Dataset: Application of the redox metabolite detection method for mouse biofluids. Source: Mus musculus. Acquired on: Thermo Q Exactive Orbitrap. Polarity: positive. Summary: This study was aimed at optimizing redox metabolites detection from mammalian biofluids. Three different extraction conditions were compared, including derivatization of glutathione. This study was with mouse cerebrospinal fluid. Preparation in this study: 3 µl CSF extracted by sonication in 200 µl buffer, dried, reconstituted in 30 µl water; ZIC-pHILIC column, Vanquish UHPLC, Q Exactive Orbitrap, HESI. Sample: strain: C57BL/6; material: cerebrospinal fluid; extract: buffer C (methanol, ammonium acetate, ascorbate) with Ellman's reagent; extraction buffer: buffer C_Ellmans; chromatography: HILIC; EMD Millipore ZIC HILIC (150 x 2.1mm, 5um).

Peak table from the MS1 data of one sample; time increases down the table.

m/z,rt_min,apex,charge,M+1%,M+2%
262.912,19.09,1.7e4,-,-,-
374.856,19.12,9.0e4,-,-,-
414.849,19.12,8.2e4,-,-,-
242.914,19.12,7.2e4,-,-,-
557.246,19.12,6.5e4,-,-,-
398.872,19.12,4.3e4,-,-,-
332.900,19.12,2.9e4,-,-,-
346.894,19.12,2.7e4,-,-,-
277.179,19.12,2.4e4,-,-,-
145.019,19.12,2.3e4,-,-,-
280.162,19.12,1.8e4,-,-,-
280.923,19.12,1.7e4,-,-,-
286.928,19.14,8.0e4,-,-,-
250.050,19.14,7.4e4,-,-,-
652.757,19.14,6.0e4,-,-,-
358.879,19.14,4.3e4,-,-,-
586.785,19.14,3.9e4,-,-,-
454.842,19.14,3.9e4,-,-,-
464.843,19.14,3.7e4,-,-,-
444.851,19.14,3.6e4,-,-,-
692.747,19.14,3.5e4,-,-,-
123.080,19.14,3.1e4,-,-,-
412.867,19.14,2.9e4,-,-,-
356.855,19.14,2.5e4,-,-,-
405.299,19.14,2.1e4,-,-,-
210.112,19.14,2.0e4,-,-,-
129.066,19.14,2.0e4,-,-,-
546.793,19.17,5.9e4,-,-,-
480.821,19.17,3.7e4,-,-,-
774.743,19.17,3.2e4,-,-,-
187.133,19.17,2.7e4,-,-,-
676.769,19.17,2.6e4,-,-,-
396.847,19.17,2.5e4,-,-,-
570.807,19.17,2.5e4,-,-,-
223.096,19.17,2.1e4,-,-,-
164.136,19.17,1.8e4,-,-,-
656.776,19.17,1.6e4,-,-,-
551.812,19.19,5.3e4,-,-,-
496.819,19.19,2.5e4,-,-,-
84.044,19.19,1.9e4,-,-,-
531.816,19.22,6.8e4,-,-,-
484.843,19.22,5.5e4,-,-,-
418.871,19.22,4.5e4,-,-,-
378.878,19.22,4.4e4,-,-,-
626.789,19.22,3.7e4,-,-,-
178.122,19.22,3.3e4,-,-,-
98.096,19.22,2.2e4,-,-,-
220.133,19.22,2.0e4,-,-,-
664.461,19.22,1.7e4,-,-,-
352.899,19.24,5.5e4,-,-,-
498.830,19.24,4.2e4,-,-,-
524.835,19.24,3.8e4,-,-,-
657.777,19.24,3.3e4,-,-,-
763.750,19.24,3.1e4,-,-,-
115.075,19.24,2.6e4,-,-,-
759.219,19.24,2.3e4,-,-,-
117.102,19.24,2.3e4,-,-,-
869.714,19.24,2.0e4,-,-,-
183.138,19.24,1.9e4,-,-,-
604.793,19.27,4.5e4,-,-,-
690.763,19.27,2.6e4,-,-,-
125.060,19.27,2.0e4,-,-,-
647.780,19.29,3.2e4,-,-,-
100.039,19.29,2.0e4,-,-,-
166.975,19.32,5.9e4,-,-,-
112.039,19.32,2.5e4,-,-,-
803.283,19.32,2.2e4,-,-,-
168.138,19.32,2.2e4,-,-,-
139.050,19.34,3.5e4,-,-,-
615.312,19.34,1.7e4,-,-,-
312.907,19.37,3.5e4,-,-,-
593.830,19.37,2.7e4,-,-,-
959.755,19.37,2.3e4,-,-,-
154.086,19.37,1.9e4,-,-,-
875.774,19.39,8.1e4,-,-,-
928.757,19.39,7.8e4,-,-,-
784.741,19.39,4.4e4,-,-,-
901.699,19.39,4.0e4,-,-,-
884.791,19.39,4.0e4,-,-,-
143.081,19.39,1.9e4,-,-,-
213.185,19.39,1.6e4,-,-,-
685.827,19.42,5.0e4,-,-,-
550.217,19.42,2.7e4,-,-,-
685.201,19.42,2.7e4,-,-,-
827.734,19.42,2.7e4,-,-,-
118.068,19.42,2.4e4,-,-,-
426.290,19.42,2.4e4,-,-,-
708.311,19.42,2.2e4,-,-,-
327.077,19.42,1.8e4,-,-,-
912.692,19.44,3.6e4,-,-,-
297.921,19.44,1.9e4,-,-,-
864.783,19.47,7.4e4,-,-,-
908.746,19.47,4.7e4,-,-,-
593.805,19.47,2.7e4,-,-,-
898.256,19.47,1.9e4,-,-,-
740.784,19.49,9.2e4,-,-,-
769.809,19.49,5.1e4,-,-,-
206.943,19.49,4.6e4,-,-,-
440.942,19.49,3.3e4,-,-,-
923.683,19.49,2.6e4,-,-,-
